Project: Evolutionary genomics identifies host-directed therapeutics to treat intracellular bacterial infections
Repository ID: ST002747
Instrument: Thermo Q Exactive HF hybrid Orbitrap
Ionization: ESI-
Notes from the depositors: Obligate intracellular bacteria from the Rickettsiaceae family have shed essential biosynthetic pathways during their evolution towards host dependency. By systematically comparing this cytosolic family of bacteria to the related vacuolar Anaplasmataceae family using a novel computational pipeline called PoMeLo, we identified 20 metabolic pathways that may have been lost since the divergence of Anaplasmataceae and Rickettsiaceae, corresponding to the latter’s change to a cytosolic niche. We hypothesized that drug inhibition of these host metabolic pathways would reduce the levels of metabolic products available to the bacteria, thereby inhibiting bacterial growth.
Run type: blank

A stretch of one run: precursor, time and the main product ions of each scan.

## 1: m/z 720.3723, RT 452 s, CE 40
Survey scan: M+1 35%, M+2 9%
strong (>30%): 395.3892 720.3718

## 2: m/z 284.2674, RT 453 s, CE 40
strong (>30%): 284.2676
weak (<5%): 51.8805 55.1358 126.7953

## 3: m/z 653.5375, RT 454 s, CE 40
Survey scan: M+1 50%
strong (>30%): 59.0128 301.7946
medium (5-30%): 75.0132 153.9040 315.7525 433.9703 557.0525

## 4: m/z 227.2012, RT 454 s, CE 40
strong (>30%): 227.2009
medium (5-30%): 57.0334 59.0126 92.0528

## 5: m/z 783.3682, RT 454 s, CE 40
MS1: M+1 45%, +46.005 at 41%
strong (>30%): 61.9873 90.1031 143.9751 167.0312 194.2505 301.8031 395.3905 650.2925 707.1385 720.3707

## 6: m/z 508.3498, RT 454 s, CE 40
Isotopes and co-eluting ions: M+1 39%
strong (>30%): 59.0124 61.9871
medium (5-30%): 144.9039 268.1869 301.7750 301.8068 343.9739 348.1294

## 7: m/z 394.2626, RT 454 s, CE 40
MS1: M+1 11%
strong (>30%): 61.9870 301.7706 301.8128
medium (5-30%): 51.9219 59.0125 391.1907

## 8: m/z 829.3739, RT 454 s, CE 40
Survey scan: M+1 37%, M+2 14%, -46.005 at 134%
strong (>30%): 61.9870
medium (5-30%): 140.0976 157.0074 211.8045 301.7839 601.9569

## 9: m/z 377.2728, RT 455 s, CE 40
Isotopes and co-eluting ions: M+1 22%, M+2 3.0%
strong (>30%): 63.7004 81.5210 101.1971 107.4531 138.9624 214.3224 301.7748 301.8103

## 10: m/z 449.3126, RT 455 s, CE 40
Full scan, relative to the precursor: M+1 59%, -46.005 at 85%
strong (>30%): 72.9124 118.1462 121.9687 301.8025 372.3050

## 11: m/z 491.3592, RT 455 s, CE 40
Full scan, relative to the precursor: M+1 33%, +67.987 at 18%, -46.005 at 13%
strong (>30%): 52.0656 59.9458 86.0244 86.0992 301.7824 344.2428 348.9706 417.0978 486.3179

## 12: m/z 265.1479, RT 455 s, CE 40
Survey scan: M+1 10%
strong (>30%): 96.9589 265.1479
medium (5-30%): 127.1629
weak (<5%): 50.0376 54.9484 251.0702

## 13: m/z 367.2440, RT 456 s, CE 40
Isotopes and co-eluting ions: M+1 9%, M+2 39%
strong (>30%): 301.7861
medium (5-30%): 59.0124 180.8929 248.8300 296.0067 364.9651

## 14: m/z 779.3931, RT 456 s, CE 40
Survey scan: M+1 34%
strong (>30%): 61.9870 301.7900
medium (5-30%): 55.1143 63.1484 97.8360 143.5280 538.1204

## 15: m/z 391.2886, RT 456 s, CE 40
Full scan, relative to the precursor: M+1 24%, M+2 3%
strong (>30%): 59.0126
weak (<5%): 331.2666

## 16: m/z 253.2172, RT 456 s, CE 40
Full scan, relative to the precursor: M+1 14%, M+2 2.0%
strong (>30%): 253.2171
weak (<5%): 189.1743

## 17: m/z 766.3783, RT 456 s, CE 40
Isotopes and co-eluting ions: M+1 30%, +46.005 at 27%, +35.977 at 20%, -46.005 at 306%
strong (>30%): 59.0126 301.8055
medium (5-30%): 58.2453 63.2547 72.1831 96.8642 112.6354 137.3498 352.6338

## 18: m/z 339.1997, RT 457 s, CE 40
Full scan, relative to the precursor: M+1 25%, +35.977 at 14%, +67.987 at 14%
strong (>30%): 339.2001
medium (5-30%): 101.0826 183.0107 301.7748 301.8112

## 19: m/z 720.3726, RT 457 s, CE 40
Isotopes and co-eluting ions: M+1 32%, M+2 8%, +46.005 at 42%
strong (>30%): 395.3892 720.3673
medium (5-30%): 64.9103 112.9172 301.7958 305.9111 470.1141

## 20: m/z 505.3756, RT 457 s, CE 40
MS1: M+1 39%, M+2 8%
strong (>30%): 59.0125
medium (5-30%): 74.0072 206.1697 293.3351 301.7862 442.9514 445.3589
weak (<5%): 56.0207 57.9956

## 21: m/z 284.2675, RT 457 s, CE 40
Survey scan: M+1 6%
strong (>30%): 284.2677
medium (5-30%): 123.0423 139.0549 170.8296
weak (<5%): 83.9199 182.7775

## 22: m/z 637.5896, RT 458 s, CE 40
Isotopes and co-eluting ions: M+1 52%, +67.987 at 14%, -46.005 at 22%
strong (>30%): 186.1167 301.7737 390.2394 516.5173

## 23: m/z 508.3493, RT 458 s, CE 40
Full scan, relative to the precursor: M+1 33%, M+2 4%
strong (>30%): 61.9873 301.8008
medium (5-30%): 142.9917 256.0679

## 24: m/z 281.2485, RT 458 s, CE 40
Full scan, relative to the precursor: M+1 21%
strong (>30%): 281.2484
weak (<5%): 150.0950

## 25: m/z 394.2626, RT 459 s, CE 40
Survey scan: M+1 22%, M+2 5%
strong (>30%): 61.9870 301.7832
medium (5-30%): 59.0128 160.0845 165.0633 195.8849 294.2496 385.7106

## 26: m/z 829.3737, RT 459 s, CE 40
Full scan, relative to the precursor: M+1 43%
strong (>30%): 61.9871
medium (5-30%): 211.8916 301.7885 380.0865 438.8343 474.0070

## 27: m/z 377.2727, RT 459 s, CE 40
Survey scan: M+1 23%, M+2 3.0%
strong (>30%): 83.9570 171.2213 252.2840 277.0038 301.7973

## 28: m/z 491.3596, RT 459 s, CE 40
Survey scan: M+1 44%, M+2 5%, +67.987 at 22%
strong (>30%): 68.3722 301.7939 403.1851

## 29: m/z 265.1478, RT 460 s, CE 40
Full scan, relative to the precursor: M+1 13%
strong (>30%): 96.9587 265.1474
medium (5-30%): 65.9255 164.0965 198.2363

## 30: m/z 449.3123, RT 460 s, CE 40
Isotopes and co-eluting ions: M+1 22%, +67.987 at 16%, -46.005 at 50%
strong (>30%): 91.1132 256.0283 301.7958 350.4178
